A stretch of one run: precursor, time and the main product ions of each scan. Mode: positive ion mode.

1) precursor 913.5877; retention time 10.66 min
{"peakList": [[135.0136,61],[158.9652,70],[175.0353,58],[216.9164,58],[226.9513,352],[250.1450,76],[269.9535,65],[287.1351,73],[295.1666,82],[324.3588,64],[324.8824,89],[332.2999,62],[391.2238,92],[401.2729,58],[430.9133,112],[437.1537,56],[495.5744,85],[505.3170,58],[512.2755,68],[610.7548,86],[610.8237,67],[626.0880,62],[657.3557,79],[711.1354,64],[739.5381,58],[758.9431,59],[768.9329,68],[770.8441,59],[778.1884,59],[782.9092,70],[787.3986,65],[802.7643,58],[834.2284,59],[878.1356,58],[911.5754,523],[913.5809,1000]]}

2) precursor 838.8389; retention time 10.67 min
{"peakList": [[158.9660,155],[166.1585,87],[210.1517,76],[226.9492,1000],[227.9549,85],[232.9005,83],[243.9262,76],[249.1732,104],[285.9290,76],[286.2118,108],[291.1862,93],[294.9495,76],[301.1602,89],[331.2196,93],[362.9261,271],[363.1751,85],[431.2697,74],[431.9138,89],[432.8532,81],[437.1912,95],[499.9268,95],[530.4574,78],[530.8058,85],[540.3171,78],[558.3741,76],[566.8920,216],[567.8981,133],[590.7402,87],[632.4887,74],[634.8865,121],[702.8665,333],[709.8728,76],[761.3190,102],[798.3030,66],[835.6604,87],[836.2992,76]]}

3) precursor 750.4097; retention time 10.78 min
{"peakList": [[226.9513,10],[495.2909,17],[693.3475,34],[694.3533,15],[695.3483,24],[709.3798,1000],[710.3829,369],[711.3787,444],[712.3815,186],[713.3855,48],[750.4059,31]]}

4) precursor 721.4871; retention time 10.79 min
{"peakList": [[158.9673,48],[178.2253,50],[191.1798,44],[201.0796,74],[203.0714,48],[211.1425,49],[220.9091,47],[226.9491,135],[236.1527,52],[242.9232,62],[242.9511,49],[311.2516,82],[362.9324,44],[378.8152,48],[383.1740,49],[384.2929,47],[420.8855,43],[422.8782,45],[430.9189,54],[447.0550,43],[460.3706,43],[467.2656,76],[467.4136,49],[474.3150,43],[488.8239,48],[493.7603,49],[495.2918,153],[521.2655,48],[548.5027,68],[551.3751,50],[657.4727,45],[685.4133,53],[718.8193,53],[719.8262,76],[719.9832,43],[721.4813,1000]]}

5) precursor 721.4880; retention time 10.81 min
{"peakList": [[97.0320,23],[107.0884,20],[109.0997,19],[134.0606,21],[138.1307,18],[174.9590,18],[184.8866,18],[201.0782,17],[203.0545,21],[226.9483,28],[237.2217,48],[243.0871,18],[283.2164,18],[284.2422,21],[287.1454,17],[304.8604,18],[311.2584,41],[311.2952,20],[312.2623,18],[324.9508,19],[360.3287,17],[363.2057,24],[408.4335,20],[430.9223,20],[467.2619,53],[468.2635,60],[495.2916,135],[496.2931,29],[497.2961,31],[515.8724,17],[549.5107,21],[633.5038,25],[654.7455,18],[685.4290,35],[718.8592,22],[721.4852,1000]]}

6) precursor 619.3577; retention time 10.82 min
{"peakList": [[158.9699,77],[177.1112,103],[183.1506,92],[185.8866,122],[210.1468,234],[211.1523,163],[223.0623,92],[226.9480,234],[259.9120,88],[265.1025,69],[284.8096,77],[362.9251,79],[365.1573,406],[366.1586,157],[367.1613,112],[377.2389,157],[378.1068,86],[430.9013,75],[492.2521,120],[492.5496,77],[493.2576,64],[498.8956,56],[504.2352,90],[517.3554,67],[522.5555,79],[531.3428,90],[561.5913,97],[577.4025,180],[581.4921,204],[591.2679,86],[592.3041,107],[617.3492,92],[617.4161,142],[617.5079,82],[619.3561,1000]]}

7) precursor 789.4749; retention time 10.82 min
{"peakList": [[137.0987,81],[158.9624,94],[198.9714,87],[216.9986,68],[226.9498,160],[227.9550,70],[243.9450,143],[260.8690,68],[277.1685,83],[299.1811,68],[320.8593,70],[325.1984,72],[337.8561,77],[362.9384,73],[364.9489,75],[438.4784,77],[442.8820,73],[468.2671,70],[475.3736,102],[495.2921,107],[496.2880,73],[515.7187,124],[582.8386,68],[614.5535,72],[693.3480,68],[709.3796,156],[711.3856,109],[720.3209,70],[720.5506,77],[721.4846,1000],[722.4894,770],[723.5051,109],[743.4608,105],[785.5517,73],[786.5762,121],[786.6192,122]]}

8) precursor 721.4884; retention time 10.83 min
{"peakList": [[129.9946,12],[158.9612,18],[159.0621,12],[185.0520,12],[186.1228,13],[209.1884,14],[226.9517,30],[238.2312,11],[242.9257,17],[243.0910,19],[283.2266,15],[284.2222,12],[294.9344,12],[311.2563,36],[312.2581,21],[366.9059,15],[375.2523,13],[379.9086,23],[430.9121,14],[447.9040,36],[448.9046,12],[460.3838,11],[467.2588,96],[468.2599,21],[469.2755,13],[470.8282,11],[495.2921,95],[496.2935,22],[557.9702,12],[583.8771,18],[604.7399,11],[685.4327,36],[718.7925,17],[719.4844,16],[719.8251,13],[721.4855,1000]]}

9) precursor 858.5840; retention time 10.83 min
{"peakList": [[141.0536,23],[168.0993,69],[196.0965,23],[210.1503,50],[226.9516,73],[234.1538,24],[250.1427,40],[260.1205,30],[268.1531,62],[278.1337,55],[283.2332,24],[362.9298,34],[363.1904,35],[377.2382,33],[378.1924,78],[378.2346,30],[395.2493,86],[396.2567,30],[430.9235,26],[487.2709,27],[495.2908,32],[505.2845,80],[519.3414,27],[520.8207,23],[583.9011,23],[631.7086,23],[632.3877,1000],[632.9999,26],[633.3917,344],[634.3943,106],[635.3962,25],[719.8591,27],[720.7591,23],[721.4836,194],[722.4863,47],[858.5771,361]]}

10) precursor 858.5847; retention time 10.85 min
{"peakList": [[136.0439,24],[168.0965,16],[196.0937,27],[210.1483,35],[220.1362,21],[226.9512,53],[232.1319,21],[234.1450,28],[236.0914,50],[238.1384,43],[250.1402,35],[260.1255,78],[261.1297,33],[268.1533,23],[278.1351,35],[323.1974,17],[331.1799,16],[363.1891,63],[378.1877,78],[379.1903,21],[395.2514,53],[396.2534,26],[491.3006,26],[505.2874,63],[507.2935,21],[583.8687,22],[632.3887,1000],[633.3885,592],[634.3920,144],[634.8788,18],[635.3913,23],[721.4838,34],[722.4750,18],[742.7624,16],[771.7726,18],[858.5818,512]]}

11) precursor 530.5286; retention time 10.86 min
{"peakList": [[144.9304,46],[158.9634,133],[226.9507,247],[242.9233,35],[361.7960,35],[362.9313,50],[449.5161,39],[462.1618,36],[499.9092,38],[527.8480,39],[528.5422,146],[530.5248,1000]]}

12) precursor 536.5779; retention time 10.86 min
{"peakList": [[152.1586,109],[158.9674,92],[174.8801,69],[184.8856,61],[226.9467,118],[266.9637,81],[268.3130,66],[270.3142,54],[282.3194,61],[284.3102,139],[285.2958,71],[285.3237,71],[288.0398,62],[363.8204,80],[434.2086,68],[435.2585,64],[447.2277,68],[471.7829,99],[472.8080,64],[489.7851,59],[489.8279,68],[493.5592,66],[495.3008,64],[502.8845,52],[507.2897,57],[516.5596,61],[518.5519,61],[519.4376,47],[519.5132,64],[520.5774,59],[521.5868,61],[533.5766,52],[534.3520,97],[534.4256,64],[534.5540,81],[536.5796,1000]]}

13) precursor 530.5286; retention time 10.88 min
{"peakList": [[45.0479,19],[119.0869,15],[147.9821,15],[158.9648,57],[172.1168,17],[178.9008,15],[218.1875,15],[225.9639,15],[226.9515,140],[227.9586,17],[243.2087,13],[253.1475,23],[294.9370,13],[308.8872,14],[310.9088,18],[320.8805,20],[352.8195,13],[362.9336,21],[363.9341,13],[380.4322,20],[398.3717,24],[420.7893,16],[424.8122,16],[473.8426,14],[500.9107,19],[521.2245,21],[526.5225,14],[527.5094,16],[528.4413,21],[528.4940,20],[528.5394,18],[528.7993,17],[530.5256,1000]]}

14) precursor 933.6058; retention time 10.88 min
{"peakList": [[137.0753,117],[180.0625,146],[181.0359,150],[210.1486,113],[220.1643,174],[224.0879,107],[226.9494,300],[292.1542,164],[333.2527,120],[338.1710,108],[355.2574,96],[362.9219,204],[388.8577,140],[391.2149,213],[419.2527,98],[430.0627,108],[432.2730,122],[456.8291,104],[475.3610,141],[491.2451,180],[491.3090,129],[503.3089,110],[517.3188,219],[589.3439,129],[590.3608,200],[622.3403,438],[623.3537,116],[623.4258,108],[634.8878,201],[635.3491,177],[636.3510,162],[678.4293,219],[679.4278,110],[770.8611,107],[887.5998,137],[933.5953,1000]]}

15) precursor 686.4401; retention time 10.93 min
{"peakList": [[182.1584,165],[226.9506,126],[230.9371,230],[236.1508,472],[237.0656,242],[237.1545,156],[263.1665,221],[307.8430,156],[326.8701,165],[362.9302,169],[365.1608,195],[380.3477,190],[430.9186,152],[446.3608,230],[447.3338,186],[456.3653,117],[474.3032,204],[475.3701,152],[619.3566,347],[643.4600,182],[650.4149,165],[683.4935,204],[684.4357,152],[684.5706,433],[686.4441,1000]]}

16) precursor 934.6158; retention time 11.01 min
{"peakList": [[137.0852,52],[158.9659,62],[180.0838,53],[206.1555,47],[212.1655,44],[219.1685,50],[226.9525,135],[268.1725,66],[277.2038,43],[296.9520,51],[320.8636,47],[333.2507,104],[362.9238,106],[378.1893,69],[395.2536,55],[396.2550,48],[420.2693,43],[430.9188,66],[438.4987,62],[498.9046,59],[519.3379,58],[589.3454,67],[606.4417,51],[632.3903,1000],[632.4749,49],[633.3945,405],[634.3943,98],[634.8798,46],[635.3622,67],[728.7952,47],[770.8397,97],[906.8033,50],[931.6283,47],[932.6528,55],[932.7261,43],[934.6135,539]]}

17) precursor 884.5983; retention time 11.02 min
{"peakList": [[54.9655,88],[168.1018,85],[183.0462,81],[200.9576,90],[207.1426,90],[226.9520,250],[232.1397,94],[261.1336,83],[320.8711,111],[365.1973,81],[378.1930,83],[396.2535,85],[401.2627,79],[406.2497,103],[443.0805,88],[472.8989,81],[489.2704,96],[495.2937,85],[538.4611,92],[583.9848,92],[589.2778,96],[610.7426,96],[632.3890,1000],[633.3881,100],[634.3994,128],[634.4800,81],[709.3848,184],[709.8068,83],[710.3788,94],[717.6390,85],[733.4750,88],[751.7563,83],[761.3991,98],[868.4170,90],[881.5043,92],[884.6015,385]]}

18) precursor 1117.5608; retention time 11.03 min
{"peakList": [[158.9655,86],[172.1148,72],[226.9485,424],[286.0347,53],[362.9230,74],[430.9464,74],[437.1494,76],[471.1074,1000],[472.1007,225],[472.8919,74],[473.1037,914],[473.7970,96],[474.1096,191],[475.1113,72],[510.8596,78],[524.8226,74],[526.1046,109],[556.7833,74],[607.5742,92],[609.8084,76],[660.8497,64],[702.9407,88],[714.8426,84],[765.3639,98],[819.4722,74],[836.6135,72],[837.4484,72],[852.3104,90],[926.6904,64],[936.2626,78],[965.5372,80],[1003.2715,82],[1031.5723,74],[1047.6929,64],[1051.1743,78],[1117.5631,59]]}

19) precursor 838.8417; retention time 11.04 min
{"peakList": [[90.9756,105],[158.9640,338],[210.1471,200],[224.2176,115],[226.9525,1000],[252.8979,98],[270.9921,113],[362.9232,135],[406.9793,102],[430.9124,388],[431.0341,113],[431.9189,87],[433.2899,91],[473.4668,81],[495.1953,78],[498.9020,233],[499.8834,96],[499.9190,91],[502.8871,87],[548.3981,120],[556.7634,96],[566.8875,401],[567.3943,102],[567.8922,113],[625.8304,78],[634.8831,229],[636.8818,102],[699.0504,87],[702.4962,87],[702.8669,320],[703.8649,81],[739.4423,81],[798.3090,89],[799.3017,111],[835.4623,512],[836.4690,161]]}

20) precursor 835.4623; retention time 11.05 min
{"peakList": [[86.0163,99],[106.9547,97],[109.1020,84],[131.0908,101],[158.9635,194],[162.0616,93],[166.0896,97],[202.0917,79],[210.1608,79],[226.9517,1000],[227.9494,101],[242.9268,93],[243.1378,130],[257.0612,84],[294.9442,121],[347.1903,88],[352.8988,81],[362.9309,178],[420.8882,81],[430.9146,187],[431.9064,86],[434.6946,101],[549.2607,95],[566.8920,280],[567.9017,79],[568.9171,81],[634.8696,112],[702.8603,308],[704.4071,84],[710.4100,97],[751.5333,88],[765.5441,97],[770.8328,88],[810.3516,81],[833.2705,104],[835.4679,647]]}

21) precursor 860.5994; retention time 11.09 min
{"peakList": [[155.0870,62],[156.1348,61],[178.0849,57],[200.9474,55],[210.1499,267],[211.1532,117],[226.9514,213],[232.1272,69],[234.1419,55],[243.9454,61],[260.1219,127],[264.1133,59],[291.1835,65],[305.1842,73],[345.1796,55],[351.2144,62],[352.2261,58],[354.8944,59],[366.2052,55],[395.2516,67],[451.2675,228],[452.2750,86],[538.3123,55],[572.9690,63],[575.8549,62],[578.3651,185],[580.3724,57],[587.4325,59],[632.3903,338],[633.3907,82],[660.7903,69],[705.4656,132],[706.4774,115],[728.5234,55],[858.5710,121],[860.5981,1000]]}

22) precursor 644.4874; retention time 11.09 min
{"peakList": [[131.1615,93],[158.9627,103],[179.0956,107],[191.0757,107],[200.9587,82],[218.9088,93],[226.9494,152],[229.0385,74],[248.1977,142],[250.1581,72],[286.0340,93],[302.7137,78],[358.2167,89],[369.0903,80],[371.1661,68],[374.9059,89],[390.2615,1000],[391.2639,348],[392.2628,121],[430.9161,58],[447.8979,78],[447.9359,111],[459.9361,78],[464.3174,72],[488.8954,80],[494.3232,95],[498.9049,89],[541.3458,91],[569.4015,78],[576.5661,68],[641.5459,74],[642.4052,241],[642.9305,109],[644.4877,165]]}

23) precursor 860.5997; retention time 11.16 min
{"peakList": [[156.1388,99],[158.9676,91],[168.1040,95],[178.1140,93],[210.1500,139],[222.1095,99],[226.9535,133],[234.1419,83],[242.9329,105],[265.1428,87],[305.2258,99],[351.2219,83],[388.8563,200],[439.4922,97],[449.2973,87],[451.2654,131],[453.2672,154],[456.8439,89],[494.5697,87],[524.8487,109],[550.7728,113],[577.4366,83],[578.3701,150],[579.3864,89],[604.3536,216],[605.3622,172],[632.3918,279],[633.3961,129],[655.4799,95],[705.4604,178],[723.4932,117],[758.7744,91],[857.5866,89],[857.6443,107],[858.6055,123],[860.5972,1000]]}

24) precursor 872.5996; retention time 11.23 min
{"peakList": [[141.0491,124],[158.9668,154],[169.0111,70],[210.1480,72],[217.1101,81],[226.9530,415],[278.1385,148],[294.2175,81],[294.9485,137],[362.9282,278],[368.3512,81],[378.1829,106],[395.2479,72],[430.9211,98],[432.9206,83],[438.5000,154],[444.3333,122],[477.2727,70],[498.8993,122],[505.2754,89],[566.8819,200],[613.8246,89],[618.3102,70],[618.3702,213],[619.3630,150],[619.8800,76],[620.4004,76],[632.3851,1000],[633.3878,217],[634.3909,115],[830.2724,91],[831.3027,139],[868.6209,78],[869.5773,81],[870.5867,72],[872.5967,276]]}

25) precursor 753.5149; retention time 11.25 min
{"peakList": [[158.9714,28],[210.1487,19],[226.9498,51],[282.0717,21],[362.9319,31],[437.2868,20],[447.8969,20],[474.3235,19],[488.8325,29],[495.2932,295],[496.2958,96],[497.2963,27],[501.3472,25],[615.0217,19],[637.7702,21],[653.3183,23],[655.3169,25],[693.3445,87],[694.3416,27],[695.3521,29],[708.1257,21],[708.3674,19],[708.8601,22],[709.3779,1000],[710.3830,621],[711.3801,875],[712.3810,417],[712.8665,21],[713.3883,63],[714.3848,33],[749.5161,119],[750.4052,44],[750.5184,118],[751.4085,35],[751.5136,76],[753.5097,900]]}

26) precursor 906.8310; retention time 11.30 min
{"peakList": [[158.9639,249],[210.1464,96],[226.9514,1000],[264.1614,98],[265.9630,87],[321.1909,89],[338.3464,100],[362.9281,304],[364.1850,87],[393.3864,96],[395.2755,102],[430.9222,279],[476.3031,119],[496.2625,91],[496.5463,89],[532.3659,119],[533.3613,138],[558.8730,104],[566.8926,96],[576.3862,104],[632.3941,113],[634.8799,274],[702.8663,102],[703.8672,96],[770.8437,304],[783.2104,87],[808.3402,115],[835.4566,234],[836.4778,130],[837.4583,94],[852.4758,89],[903.4343,104],[903.5571,98],[904.4802,109],[904.6373,183],[904.6791,119]]}

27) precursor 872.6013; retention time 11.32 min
{"peakList": [[206.1093,34],[210.1497,42],[226.9510,89],[232.1366,38],[236.0904,34],[246.1098,34],[250.1396,36],[254.1380,40],[260.1284,50],[278.1326,49],[294.9347,34],[349.1750,64],[350.1729,33],[362.9290,45],[363.1899,39],[364.1754,29],[378.1918,65],[381.2362,59],[395.2527,42],[396.2597,42],[430.9160,64],[462.3164,93],[473.2607,56],[476.2690,38],[491.2668,56],[505.3121,39],[518.3329,30],[589.4186,61],[618.3730,1000],[619.3767,341],[620.3788,119],[632.3922,87],[702.8582,28],[869.5812,28],[870.5947,33],[872.6014,396]]}

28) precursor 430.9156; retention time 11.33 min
{"peakList": [[137.0966,52],[139.0752,52],[149.0982,71],[158.9644,119],[163.1148,76],[165.0934,123],[166.0921,59],[175.1068,65],[178.9890,71],[184.8870,62],[191.1090,53],[205.1190,67],[219.1385,52],[226.9522,1000],[227.9576,45],[228.9557,59],[234.1663,65],[241.0506,64],[252.9014,64],[256.1876,58],[275.1979,59],[294.9410,86],[333.1320,73],[359.2948,58],[362.9234,143],[381.9912,53],[384.2378,73],[402.3504,52],[411.3635,61],[428.2371,52],[429.3127,100],[429.3719,355]]}

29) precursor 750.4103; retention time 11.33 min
{"peakList": [[172.1093,25],[189.0917,29],[226.9536,41],[260.0984,25],[311.2546,26],[331.1370,26],[408.2249,31],[430.9141,38],[441.2841,28],[485.2714,27],[495.2918,184],[496.2949,36],[497.3097,59],[498.8826,29],[535.3757,36],[631.4243,27],[631.4593,25],[653.2602,26],[653.3186,25],[679.4769,27],[693.3473,37],[694.3408,56],[695.3395,25],[695.3622,39],[709.3798,1000],[709.4979,55],[710.3836,623],[710.4865,25],[711.3819,583],[712.3829,302],[713.3892,29],[716.2384,25],[746.8467,50],[747.5020,31],[747.8458,50],[748.8641,46]]}

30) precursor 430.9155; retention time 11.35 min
{"peakList": [[85.9238,49],[158.9648,140],[163.1068,57],[165.0927,108],[166.0917,61],[178.9886,48],[184.8904,75],[191.1114,84],[205.1584,52],[226.9515,1000],[227.9517,87],[228.9565,49],[243.1744,49],[247.1696,55],[252.8790,47],[289.0640,51],[294.9477,55],[328.2884,65],[353.3130,49],[362.9257,68],[389.1538,53],[411.3649,55],[428.3436,40],[428.4172,51],[428.8169,59],[429.2292,48],[429.3073,83],[429.3671,259]]}

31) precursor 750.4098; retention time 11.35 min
{"peakList": [[127.0567,21],[158.9622,33],[174.9352,21],[214.0909,28],[226.9492,66],[237.2182,25],[246.0694,23],[256.1073,22],[313.1693,23],[315.2049,22],[329.2628,29],[343.2180,25],[362.9284,49],[414.8454,24],[431.2810,28],[495.2935,251],[496.3008,50],[535.3773,34],[551.3837,27],[653.3040,32],[654.3176,34],[693.3492,54],[694.3458,33],[695.3428,41],[696.3384,45],[709.3802,1000],[710.1958,34],[710.3823,435],[711.3791,604],[712.3849,231],[713.3785,48],[727.4292,22],[746.8438,37],[747.8462,52],[748.8519,42],[750.4107,46]]}

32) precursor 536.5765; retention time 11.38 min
{"peakList": [[133.8578,92],[214.2192,109],[226.9544,60],[228.9597,97],[252.8721,97],[256.2572,79],[264.9059,79],[266.9929,92],[268.3121,73],[282.2791,77],[282.3193,172],[283.3335,99],[284.2936,253],[285.2982,90],[286.3128,75],[297.2939,92],[352.7971,82],[401.9351,88],[419.2068,86],[462.2387,82],[469.3735,75],[492.5626,99],[493.5497,54],[503.9891,127],[504.3109,114],[520.5889,103],[525.3632,88],[533.3417,79],[533.5615,64],[534.3837,97],[534.5145,64],[534.5620,67],[534.6019,79],[536.5773,1000]]}

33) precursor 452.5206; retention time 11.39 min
{"peakList": [[125.1326,38],[190.9874,30],[201.9528,30],[226.9456,46],[228.2647,30],[242.2841,29],[254.2986,38],[260.0340,30],[261.0234,63],[348.1024,33],[352.8060,24],[362.9290,33],[386.3091,31],[408.9889,32],[413.2556,20],[422.8008,35],[436.4928,28],[447.4973,34],[449.7737,31],[450.2424,31],[450.3466,43],[450.5060,49],[452.5175,1000]]}

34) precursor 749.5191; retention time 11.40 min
{"peakList": [[158.9639,26],[226.9516,58],[237.2216,50],[265.1912,22],[273.1585,28],[294.9333,24],[311.2527,27],[381.2365,22],[463.1638,22],[478.5076,27],[491.3490,21],[495.2894,36],[497.3026,67],[523.2246,25],[570.9025,26],[616.0891,22],[631.5136,22],[653.3232,86],[655.3148,28],[693.3430,54],[694.2324,25],[694.3446,57],[695.3527,57],[696.3716,26],[709.2809,22],[709.3814,1000],[710.0888,22],[710.2996,25],[710.3815,556],[711.3807,511],[712.3808,229],[713.3894,54],[746.8453,67],[747.0487,22],[747.8557,62],[749.5159,255]]}

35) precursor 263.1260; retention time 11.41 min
{"peakList": [[121.1133,91],[163.1299,93],[205.1387,78],[236.1591,76],[242.8625,76],[256.3020,91],[261.1036,52],[261.1290,740],[261.1754,78],[263.1263,1000]]}

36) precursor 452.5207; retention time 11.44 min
{"peakList": [[99.1173,21],[123.1147,22],[216.9164,20],[226.9494,28],[228.2345,24],[228.9567,25],[242.2825,34],[259.2801,21],[298.3037,20],[317.0120,17],[318.9156,26],[384.2734,24],[385.2299,22],[399.9505,25],[452.5182,1000]]}

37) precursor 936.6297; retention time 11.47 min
{"peakList": [[135.0762,43],[136.0402,40],[158.9722,41],[210.1500,65],[220.1171,44],[226.9518,176],[227.9497,40],[229.1702,43],[234.1408,43],[236.0906,48],[237.1016,45],[242.9478,41],[250.1354,62],[260.1215,75],[268.1461,40],[269.1527,39],[278.1364,79],[294.9359,46],[362.9300,87],[363.1860,104],[378.1879,59],[381.2785,42],[395.2481,118],[430.9155,75],[498.8961,56],[506.3078,60],[566.8943,65],[632.3861,1000],[633.3854,346],[634.3936,70],[634.8713,75],[678.4223,50],[679.4373,46],[851.7075,51],[934.6658,86],[936.6274,365]]}

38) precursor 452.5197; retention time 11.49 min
{"peakList": [[169.1299,43],[175.9503,45],[187.0498,62],[217.1042,52],[228.2767,45],[242.2840,41],[264.2682,53],[324.6567,47],[436.4930,36],[450.7535,66],[450.8591,43],[452.5179,1000]]}

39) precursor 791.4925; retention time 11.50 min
{"peakList": [[145.0503,29],[185.0428,52],[190.1329,25],[198.9686,25],[199.1343,27],[203.0482,31],[249.1860,28],[259.0769,27],[285.2364,31],[311.2612,47],[318.8589,26],[441.3044,29],[454.1996,27],[457.4078,25],[467.2785,34],[469.2787,103],[470.3037,32],[471.2903,25],[485.3102,27],[495.2873,102],[496.3026,69],[510.2625,25],[522.3889,43],[583.8788,35],[616.2915,25],[712.3892,26],[722.5020,33],[723.5005,1000],[724.5067,410],[725.5037,116],[725.5922,37],[726.5009,43],[745.4830,58],[754.9736,31],[760.5126,31],[789.6218,27]]}

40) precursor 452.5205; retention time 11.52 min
{"peakList": [[155.0625,51],[215.0948,49],[228.0670,41],[229.2829,41],[252.8826,47],[256.2709,46],[273.7353,51],[330.3450,42],[371.1701,42],[413.2557,43],[450.2902,42],[452.5204,1000]]}

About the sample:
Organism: Cyanobacteria
Acquired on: maXis
Preparation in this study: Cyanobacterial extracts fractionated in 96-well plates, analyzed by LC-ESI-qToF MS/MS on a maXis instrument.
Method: LC-ESI-qToF MS/MS, maXis
Project: Cyanobacteria
Accession: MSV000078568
